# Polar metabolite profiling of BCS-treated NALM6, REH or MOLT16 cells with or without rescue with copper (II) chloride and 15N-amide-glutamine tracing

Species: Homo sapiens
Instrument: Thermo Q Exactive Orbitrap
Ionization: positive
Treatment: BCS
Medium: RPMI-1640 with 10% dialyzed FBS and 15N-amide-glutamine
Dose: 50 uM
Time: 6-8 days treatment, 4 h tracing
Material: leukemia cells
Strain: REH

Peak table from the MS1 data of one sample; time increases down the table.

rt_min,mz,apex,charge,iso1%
6.98,336.139,8.9e4,-,-
6.98,113.108,7.2e4,-,-
7.00,231.110,3.2e5,-,-
7.00,124.087,2.8e5,-,-
7.00,349.123,1.9e5,-,-
7.00,381.149,1.1e5,-,-
7.00,854.880,9.1e4,-,-
7.00,505.385,8.3e4,-,-
7.00,398.128,7.2e4,-,-
7.03,255.097,6.0e5,1,13
7.03,184.108,4.0e5,-,-
7.03,224.039,3.7e5,-,-
7.03,90.091,3.0e5,-,-
7.03,337.103,1.5e5,-,-
7.03,246.113,1.3e5,-,-
7.03,546.007,1.1e5,-,-
7.03,349.140,9.7e4,-,-
7.03,438.220,8.2e4,-,-
7.03,782.957,7.7e4,-,-
7.03,250.050,7.1e4,-,-
7.05,247.109,5.0e5,-,-
7.05,161.092,4.1e5,-,-
7.05,244.092,3.8e5,-,-
7.05,444.379,3.1e5,-,-
7.05,168.077,1.7e5,-,-
7.05,223.043,1.1e5,-,-
7.05,342.059,1.0e5,-,-
7.05,189.196,9.4e4,-,-
7.05,269.091,9.1e4,-,-
7.05,518.257,8.9e4,-,-
7.05,198.043,7.7e4,-,-
7.05,449.336,7.5e4,-,-
7.07,103.039,8.0e5,-,-
7.07,440.942,4.3e5,1,19
7.07,85.028,3.0e5,-,-
7.07,302.242,1.9e5,-,-
7.07,396.160,1.1e5,-,-
7.07,363.248,1.0e5,-,-
7.07,456.916,9.8e4,-,-
7.07,513.085,9.6e4,-,-
7.07,302.015,8.9e4,-,-
7.07,354.150,8.6e4,-,-
7.07,358.196,8.5e4,-,-
7.07,249.119,8.0e4,-,-
7.07,820.913,7.8e4,-,-
7.07,310.123,7.6e4,-,-
7.07,413.140,7.5e4,-,-
7.07,782.506,7.2e4,-,-
7.10,220.094,6.7e5,-,-
7.10,804.940,2.3e5,-,-
7.10,132.095,1.7e5,-,-
7.10,115.123,7.6e4,-,-
7.12,436.141,4.5e5,-,-
7.12,461.358,3.1e5,1,29
7.12,367.133,1.7e5,-,-
7.12,408.970,1.7e5,-,-
7.12,146.165,1.5e5,-,-
7.12,449.223,1.4e5,-,-
7.12,183.062,1.1e5,-,-
7.12,242.076,1.0e5,-,-
7.12,366.074,9.3e4,-,-
7.12,351.082,8.7e4,-,-
7.15,295.052,6.7e5,-,-
7.15,173.201,3.4e5,-,-
7.15,120.062,3.0e5,-,-
7.15,393.149,2.0e5,-,-
7.15,206.078,1.9e5,-,-
7.15,224.103,1.5e5,-,-
7.15,267.097,1.4e5,-,-
7.15,457.303,1.4e5,-,-
7.15,270.148,8.2e4,-,-
7.15,205.191,7.6e4,-,-
7.17,181.029,3.2e5,-,-
7.17,205.118,2.5e5,-,-
7.17,243.110,2.4e5,-,-
7.17,339.128,2.3e5,-,-
7.17,121.063,2.2e5,-,-
7.17,806.937,2.1e5,-,-
7.17,227.102,1.8e5,-,-
7.17,140.002,1.7e5,-,-
7.17,327.081,1.7e5,-,-
7.17,120.071,1.6e5,-,-
7.17,248.112,1.4e5,-,-
7.17,167.049,1.3e5,-,-
7.17,164.092,1.1e5,-,-
7.20,271.092,9.1e5,-,-
7.20,77.091,7.0e5,-,-
7.20,328.076,5.0e5,-,-
7.20,259.092,4.9e5,-,-
7.20,243.097,4.8e5,-,-
7.20,195.077,4.6e5,-,-
7.20,214.032,3.7e5,-,-
7.20,166.098,3.2e5,-,-
7.20,261.144,2.8e5,-,-
7.20,447.135,2.7e5,-,-
7.20,190.084,2.7e5,-,-
7.20,388.105,2.6e5,-,-
7.20,721.503,2.3e5,1,50
7.20,388.986,2.2e5,-,-
7.20,653.101,1.5e5,-,-
7.20,188.092,1.4e5,-,-
7.20,521.097,1.4e5,-,-
7.20,345.139,1.0e5,-,-
7.22,116.066,9.1e5,-,-
7.22,289.102,8.3e5,-,-
7.22,130.050,6.6e5,-,-
7.22,124.063,6.3e5,-,-
7.22,227.066,5.3e5,-,-
7.22,228.050,4.3e5,-,-
7.22,350.058,4.3e5,-,-
7.22,415.080,4.2e5,-,-
7.22,72.081,4.2e5,-,-
7.22,311.107,4.0e5,-,-
7.22,122.070,3.1e5,-,-
7.22,329.096,3.0e5,-,-
7.22,278.074,2.5e5,-,-
7.22,253.081,2.5e5,-,-
7.22,341.096,2.3e5,-,-
7.22,116.065,2.2e5,-,-
7.22,386.118,2.2e5,-,-
7.22,409.084,2.1e5,-,-
7.22,165.066,2.0e5,-,-
7.22,357.091,1.9e5,-,-
7.22,297.107,1.8e5,-,-
7.22,476.036,1.8e5,-,-
7.22,304.149,1.7e5,-,-
7.22,772.062,1.7e5,-,-
7.22,205.082,1.5e5,-,-
7.22,317.085,1.5e5,-,-
7.22,375.102,1.5e5,-,-
7.22,120.100,1.1e5,-,-
7.22,275.123,1.1e5,-,-
7.24,297.068,7.3e5,-,-
7.24,149.071,4.6e5,-,-
7.24,187.108,3.8e5,-,-
7.24,257.185,2.0e5,-,-
7.24,143.045,1.9e5,-,-
7.24,122.080,1.7e5,-,-
7.24,306.117,1.6e5,-,-
7.24,328.112,1.5e5,-,-
7.24,432.148,1.5e5,-,-
7.24,277.054,1.4e5,-,-
7.24,161.165,1.3e5,-,-
7.24,301.102,1.3e5,-,-
7.24,125.035,1.2e5,-,-
7.24,481.052,1.1e5,-,-
7.24,437.079,1.1e5,-,-
7.27,358.123,7.7e5,1,16
7.27,347.107,4.7e5,-,-
7.27,361.123,4.7e5,-,-
7.27,116.037,3.0e5,-,-
7.27,310.066,2.6e5,-,-
7.27,279.057,2.2e5,-,-
7.27,359.253,1.8e5,-,-
7.27,353.097,1.6e5,-,-
7.27,272.123,1.6e5,-,-
7.27,319.112,1.6e5,-,-
7.27,88.022,1.5e5,-,-
7.27,256.081,1.5e5,-,-
7.27,424.080,1.5e5,-,-
7.27,524.043,1.4e5,-,-
7.27,282.060,1.4e5,-,-
7.27,228.098,1.3e5,-,-
7.27,121.088,1.2e5,-,-
7.27,398.117,1.1e5,-,-
7.29,452.075,6.3e5,1,25
7.29,121.081,6.0e5,-,-
7.29,305.097,6.0e5,-,-
7.29,284.076,5.9e5,-,-
7.29,258.060,4.9e5,-,-
7.29,274.080,4.8e5,-,-
7.29,201.051,4.2e5,-,-
7.29,367.004,4.1e5,-,-
7.29,109.040,3.9e5,-,-
7.29,190.108,3.9e5,-,-
7.29,318.080,3.8e5,-,-
7.29,226.071,3.8e5,-,-
7.29,434.128,3.7e5,-,-
7.29,399.102,3.4e5,-,-
7.29,286.103,3.1e5,-,-
7.29,121.040,2.9e5,-,-
7.29,298.052,2.7e5,-,-
7.29,385.086,2.7e5,-,-
7.29,559.996,2.4e5,-,-
7.29,313.065,2.3e5,-,-
7.29,423.048,2.2e5,-,-
7.29,391.133,2.0e5,-,-
7.29,443.139,1.9e5,-,-
7.29,241.045,1.7e5,-,-
7.29,255.061,1.6e5,-,-
7.29,346.123,1.6e5,-,-
7.29,373.122,1.6e5,-,-
7.29,403.097,1.6e5,-,-
7.29,290.105,1.4e5,-,-
7.29,345.128,1.3e5,-,-
7.29,136.040,1.3e5,-,-
7.29,304.101,1.3e5,-,-
7.29,378.102,1.3e5,-,-
7.29,401.081,1.3e5,-,-
7.29,363.139,1.3e5,-,-
